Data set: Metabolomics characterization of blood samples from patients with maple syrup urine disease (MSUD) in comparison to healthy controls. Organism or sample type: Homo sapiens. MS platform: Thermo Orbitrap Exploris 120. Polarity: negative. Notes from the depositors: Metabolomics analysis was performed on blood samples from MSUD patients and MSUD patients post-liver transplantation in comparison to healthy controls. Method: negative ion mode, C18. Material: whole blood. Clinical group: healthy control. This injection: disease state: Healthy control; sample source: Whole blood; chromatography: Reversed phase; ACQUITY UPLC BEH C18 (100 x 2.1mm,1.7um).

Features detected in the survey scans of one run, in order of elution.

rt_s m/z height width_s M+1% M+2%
89 89.024 2.9e5 4 4 -
89 80.917 7.6e5 1 - -
90 127.001 2.1e5 2 - -
90 355.909 9.6e4 42 - -
90 222.961 7.1e4 60 - -
91 207.942 1.3e5 14 - -
91 398.917 6.5e4 41 - -
91 126.965 7.5e5 3 - -
91 220.960 4.9e5 9 - -
91 130.965 8.3e4 23 - -
91 175.953 5.9e4 55 - -
91 141.017 5.3e5 2 - -
92 176.970 2.0e5 1 - -
92 176.950 1.6e5 3 - -
92 144.923 1.4e5 11 - -
92 129.056 9.9e4 13 - -
92 162.940 9.2e4 4 - -
92 240.968 7.5e4 59 - -
92 160.931 6.2e4 4 - -
92 174.955 4.1e5 33 - -
92 130.944 3.0e5 1 - -
92 120.032 4.5e5 10 - -
92 127.001 2.9e5 4 5 -
92 342.892 5.7e4 11 - -
92 78.919 7.6e5 5 - -
92 217.003 4.3e5 38 - -
93 126.965 7.3e5 2 - -
93 142.925 3.8e5 4 - -
93 162.931 2.3e5 16 - -
93 202.987 2.1e5 19 - -
93 397.920 9.6e4 35 - -
93 144.923 1.5e5 2 - -
93 163.953 1.4e5 14 - -
93 356.907 1.2e5 48 - -
94 188.986 2.0e5 2 - -
94 137.036 8.5e4 2 - -
94 226.128 6.6e4 29 - -
94 89.024 3.3e5 5 5 -
94 129.056 2.4e5 2 - -
94 267.074 1.0e5 1 - -
95 142.925 5.1e5 2 - -
95 138.056 2.8e5 1 - -
95 160.938 2.8e5 8 - -
95 373.209 1.3e5 2 20 -
95 420.145 1.1e5 1 - -
95 281.971 1.1e5 1 - -
95 152.072 5.2e4 1 - -
95 117.929 2.4e5 21 - -
95 160.939 2.0e5 2 - -
95 160.931 8.2e4 4 - -
95 176.950 1.6e5 7 - -
96 190.054 9.5e4 2 - -
96 165.042 8.3e4 2 - -
96 187.098 2.5e5 2 - -
96 418.129 1.9e5 1 19 -
96 392.150 1.0e5 1 - -
96 237.916 9.7e4 6 - -
96 188.002 9.3e4 2 - -
96 143.916 8.7e4 5 - -
97 120.032 4.5e5 1 - -
97 238.913 3.3e5 11 - -
97 340.034 1.3e5 2 - -
97 131.071 1.2e5 3 - -
97 670.329 8.7e4 1 55 -
97 443.124 8.2e4 3 - -
97 390.134 7.8e4 2 - -
97 497.176 7.6e4 4 63 -
97 254.067 7.2e4 1 - -
97 342.029 6.3e4 2 - -
97 246.075 5.8e4 2 - -
97 147.045 4.5e5 2 5 -
97 341.031 2.8e5 2 15 -
97 327.016 1.6e5 2 - -
97 199.098 1.3e5 4 - -
97 426.190 1.1e5 2 - -
97 215.093 6.4e4 5 - -
97 446.089 5.8e4 1 - -
97 326.018 5.2e4 2 - -
97 160.931 8.4e4 5 - -
97 186.114 7.7e4 2 - -
97 239.913 6.2e4 7 - -
97 459.050 5.4e5 1 25 -
97 204.981 4.0e5 2 8 -
97 340.117 1.5e5 3 18 -
97 201.113 1.5e5 5 - -
97 532.197 9.4e4 2 - -
97 219.078 8.8e4 2 - -
97 384.143 5.8e4 2 - -
97 469.181 5.3e4 2 - -
98 78.919 7.3e5 2 - -
98 208.062 5.6e5 2 10 -
98 182.046 2.8e5 2 12 -
98 199.007 1.2e5 1 - -
98 185.082 1.0e5 6 - -
98 474.155 9.7e4 3 34 -
98 117.021 5.4e4 59 - -
98 478.187 1.5e5 2 23 -
98 411.139 1.4e5 2 41 -
98 423.152 6.3e4 2 - -
98 477.160 5.4e4 6 - -
98 375.129 5.3e4 2 - -
98 277.976 1.4e5 2 - -
98 488.171 1.3e5 3 36 -
98 489.681 8.1e4 4 - -
98 595.699 5.7e4 3 - -
98 462.155 5.3e4 4 - -
98 159.103 2.1e5 2 - -
98 397.142 1.6e5 2 46 -
98 587.701 1.2e5 4 53 -
98 689.355 1.0e5 2 - -
98 498.184 7.8e4 4 - -
98 164.035 7.2e4 2 - -
98 372.143 6.7e4 2 - -
98 271.119 5.8e4 4 - -
98 608.725 5.4e4 3 - -
99 406.165 2.5e5 2 16 -
99 228.981 9.0e4 2 - -
99 465.247 7.2e4 2 - -
99 285.086 6.5e4 3 - -
99 586.694 5.9e4 4 - -
99 263.104 5.6e5 2 16 -
99 391.151 3.1e5 1 24 -
99 363.029 2.5e5 2 - -
99 184.098 1.9e5 2 - -
99 489.179 1.5e5 4 - -
99 380.042 1.2e5 3 - -
99 235.980 1.1e5 2 - -
99 379.044 1.0e5 2 - -
99 210.077 1.0e5 2 - -
99 491.076 9.3e4 2 - -
99 165.056 8.8e4 3 - -
99 404.150 8.7e4 2 - -
99 714.292 8.5e4 4 38 -
99 366.027 7.1e4 2 - -
99 418.147 5.3e4 5 - -
99 441.213 5.2e4 8 - -
99 476.171 1.9e5 2 26 22
99 382.137 8.9e4 2 - -
99 502.187 8.5e4 3 - -
99 217.065 7.5e4 3 - -
99 229.156 7.4e4 2 - -
99 284.023 7.2e4 2 - -
99 499.187 5.6e4 3 - -
100 383.144 2.9e5 2 34 -
100 179.057 1.9e5 2 - -
100 186.056 1.8e5 1 - -
100 767.296 5.5e4 2 - -
100 261.134 9.6e4 2 - -
100 204.067 9.4e4 2 - -
100 410.132 7.5e4 3 51 -
100 520.197 7.0e4 2 - -
100 481.181 5.3e4 5 71 -
100 384.122 5.2e4 3 - -
100 389.135 1.4e5 1 - -
100 174.056 7.2e4 2 - -
100 403.142 6.7e4 2 - -
100 162.020 5.4e4 2 - -
100 230.013 5.3e4 3 - -
100 105.017 4.4e5 3 - -
100 215.129 3.4e5 2 11 -
100 430.165 1.0e5 2 - -
100 233.013 8.5e4 3 - -
100 137.024 7.0e4 4 - -
100 439.153 5.4e4 5 - -
101 186.056 4.8e5 2 13 -
101 413.241 1.2e5 2 - -
101 245.130 9.9e4 2 - -
101 610.190 7.6e4 4 - -
101 528.202 6.7e4 5 - -
101 238.072 4.8e5 2 14 -
101 474.192 2.6e5 4 - -
101 142.066 8.0e4 2 - -
101 579.704 5.9e4 5 - -
101 212.002 7.5e5 3 8 5
101 166.051 1.8e5 3 - -
101 287.023 7.9e4 2 - -
101 465.160 7.9e4 4 - -
101 246.075 7.5e4 1 - -
101 254.103 6.1e4 4 - -
101 317.114 5.9e4 5 - -
101 240.088 5.7e4 2 - -
101 420.181 7.1e5 2 19 -
101 218.997 5.8e5 2 6 -
101 181.087 1.0e5 4 - -
102 183.103 3.3e5 3 15 -
102 532.234 2.4e5 3 29 -
102 472.176 1.6e5 2 30 -
102 446.160 1.6e5 2 36 -
102 269.080 1.5e5 2 - -
102 418.165 1.4e5 2 - -
102 448.175 8.2e4 6 - -
102 450.192 7.0e4 2 - -
102 457.162 6.8e4 6 49 -
102 285.182 6.7e4 4 - -
102 819.911 6.5e4 2 91 -
102 475.195 5.8e4 3 - -
102 368.148 1.4e5 3 - -
102 456.155 9.9e4 4 45 -
102 245.012 8.1e4 3 - -
102 431.155 7.0e4 2 - -
102 258.101 6.8e4 2 - -
102 492.202 6.4e4 6 - -
102 518.111 6.4e4 2 - -
102 329.114 6.2e4 2 - -
102 522.213 5.2e4 2 - -
102 175.098 2.3e5 2 - -
102 172.106 1.6e5 9 - -
102 277.976 1.5e5 2 - -
102 690.292 1.1e5 6 39 -
102 443.165 1.1e5 4 56 -
102 259.097 9.6e4 2 - -
102 534.213 8.0e4 6 - -
102 171.083 6.4e4 2 - -
102 442.157 6.1e4 7 - -
102 99.082 6.0e4 2 - -
102 259.119 5.7e4 7 - -
102 484.174 5.6e4 2 - -
102 562.117 5.3e4 2 - -
102 153.019 5.1e5 2 10 -
102 458.160 2.9e5 2 27 -
102 530.218 2.8e5 7 - -
102 134.061 2.3e5 2 - -
102 674.297 1.5e5 5 - -
102 224.564 1.0e5 3 - -
102 519.221 8.9e4 5 - -
102 214.145 7.2e4 3 - -
102 190.949 5.8e4 3 - -
102 248.973 5.7e4 4 - -
102 525.236 5.3e4 3 - -
103 470.196 6.4e5 2 24 -
103 238.077 3.9e5 2 22 -
103 213.015 3.5e5 1 - -
103 401.241 1.5e5 2 - -
103 188.952 8.7e4 3 - -
103 459.050 7.0e4 1 - -
103 398.266 5.7e4 2 - -
103 423.203 1.5e5 6 28 -
103 172.040 8.8e4 2 - -
103 206.941 7.0e4 9 - -
103 550.244 7.0e4 4 - -
103 225.070 5.2e4 2 - -
103 425.218 1.4e5 7 - -
103 435.168 1.4e5 5 43 -
103 158.119 1.4e5 2 - -
103 448.157 1.1e5 4 75 -
103 490.187 1.0e5 5 - -
103 688.276 1.0e5 6 - -
103 523.128 9.3e4 6 - -
103 273.171 7.2e4 3 - -
103 675.300 6.2e4 3 - -
103 510.189 5.4e4 4 - -
104 313.119 3.7e5 2 20 -
104 229.145 3.6e5 3 12 -
104 632.286 2.1e5 3 29 -
104 182.010 1.5e5 4 - -
104 504.202 1.2e5 4 - -
104 634.302 8.3e4 4 - -
104 119.035 7.9e4 2 - -
104 331.130 7.6e4 2 - -
104 188.072 7.3e4 2 - -
104 143.071 3.0e5 2 - -
104 672.281 2.1e5 5 34 -
104 255.114 1.9e5 3 20 -
104 301.202 1.1e5 2 - -
104 464.207 1.1e5 2 - -
104 526.260 8.6e4 2 - -
104 490.223 8.5e4 5 - -
104 541.266 6.6e4 2 - -
104 449.183 6.1e4 5 - -
104 245.103 5.6e4 4 - -
104 284.114 5.2e4 2 - -
104 583.281 5.7e5 2 35 8
104 639.343 3.1e5 1 38 -
104 207.012 2.1e5 2 - -
104 434.160 1.6e5 5 38 -
104 514.325 1.3e5 2 30 -
104 107.050 1.2e5 1 - -
104 188.007 1.0e5 2 - -
104 271.985 9.5e4 2 - -
104 299.186 8.7e4 3 - -
104 286.932 6.8e4 2 - -
104 385.169 6.5e4 2 - -
104 179.883 6.4e4 2 - -
104 871.378 5.9e4 2 - -
104 79.957 5.5e4 1 - -
104 224.062 4.5e5 4 - -
104 518.218 3.0e5 5 - -
104 517.093 1.7e5 2 32 -
104 225.113 1.4e5 11 - -
104 520.234 1.3e5 2 - -
104 611.217 1.2e5 2 - -
104 408.211 9.6e4 5 - -
104 648.190 8.6e4 1 - -
104 301.166 7.6e4 4 - -
104 531.222 7.4e4 7 - -
104 225.060 7.2e4 2 - -
104 571.222 5.8e4 1 - -
104 360.239 5.8e4 3 - -
104 627.212 5.7e4 1 - -
104 595.222 5.7e4 1 - -
104 118.927 5.6e4 11 - -
105 189.113 6.7e5 2 9 -
105 560.101 3.2e5 2 27 -
105 516.096 1.8e5 2 - -
105 557.170 6.9e4 10 - -
105 597.238 6.8e4 2 - -
105 112.999 6.7e4 93 - -
105 752.427 6.3e4 1 - -
105 233.013 5.9e4 2 - -
105 627.409 5.5e4 1 - -
105 432.181 3.8e5 2 26 -
105 162.934 3.6e5 25 - -
105 159.103 3.5e5 3 - -
105 306.077 2.5e5 10 18 -
105 696.365 2.4e5 2 36 -
105 509.149 2.0e5 4 33 -
105 506.218 1.6e5 5 24 -
105 243.124 1.2e5 8 - -
105 482.158 1.2e5 2 - -
105 241.108 9.5e4 5 - -
105 149.061 9.0e4 4 - -
105 492.178 7.2e4 2 - -
105 648.243 6.1e4 6 - -
105 217.108 5.8e4 11 - -
105 656.286 4.4e5 2 33 -
105 407.208 4.2e5 5 - -
105 409.223 3.9e5 5 28 -
105 507.133 2.0e5 5 - -
105 141.092 2.0e5 2 - -
105 431.229 1.0e5 2 - -
105 571.149 9.2e4 4 - -
105 153.092 7.4e4 9 - -
105 237.113 5.8e4 8 - -
105 514.186 5.6e4 6 - -
105 220.941 5.4e4 2 - -
105 516.202 5.8e5 4 25 -
105 164.072 4.4e5 2 - -
105 157.087 4.3e5 4 12 -
105 228.161 2.0e5 2 - -
105 211.098 1.4e5 4 - -
105 399.202 1.2e5 6 - -
105 155.071 1.1e5 3 - -
105 486.199 1.0e5 4 - -
105 548.228 8.4e4 6 40 -
105 87.009 8.1e4 6 - -
105 214.019 7.5e4 4 - -
106 146.025 2.4e5 2 - -
106 488.207 2.0e5 3 - -
106 157.945 1.6e5 26 - -
106 381.192 1.5e5 12 28 -
106 207.103 1.4e5 4 - -
106 853.331 9.7e4 3 49 -
106 500.207 9.6e4 4 - -
106 405.192 9.2e4 6 - -
106 525.143 7.3e4 7 - -
106 560.228 6.6e4 4 - -
106 475.195 6.6e4 3 - -
106 415.197 5.9e4 7 - -
106 555.154 4.3e5 4 38 -
106 385.223 3.9e5 5 24 -
106 201.113 2.6e5 4 - -
106 658.302 2.3e5 3 32 -
106 426.162 2.0e5 5 54 -
106 199.007 1.9e5 2 - -
106 541.175 1.1e5 5 - -
106 499.128 1.1e5 4 - -
106 232.995 1.0e5 2 - -
106 483.224 1.0e5 4 - -
106 508.135 5.9e4 4 - -
106 315.181 1.5e5 2 - -
106 485.148 1.5e5 4 31 -
106 239.093 1.4e5 2 - -
106 855.383 9.8e4 2 - -
106 606.269 9.6e4 8 - -
106 546.213 8.9e4 4 - -
106 505.117 7.1e4 5 - -
106 253.072 6.8e4 1 - -
106 632.248 5.6e4 7 - -
107 243.160 4.8e5 2 13 -
107 481.117 1.4e5 8 - -
107 427.170 1.4e5 4 - -
107 297.171 1.2e5 2 - -
107 553.138 1.1e5 5 - -
107 231.124 9.3e4 3 - -
107 175.021 9.0e4 25 - -
107 472.219 7.9e4 4 - -
107 616.291 5.2e5 2 32 -
107 221.082 5.1e5 2 14 -
107 532.234 4.9e5 2 31 -
107 245.049 4.1e5 2 12 -
107 448.212 3.4e5 2 - -
107 315.145 7.8e4 2 - -
107 572.228 6.4e4 6 - -
107 458.197 6.0e4 2 - -
107 135.045 6.0e4 3 - -
107 413.045 5.2e4 2 - -
107 127.113 3.1e5 2 - -
107 245.139 1.5e5 3 - -
107 604.253 1.1e5 6 - -
107 406.164 8.3e4 2 - -
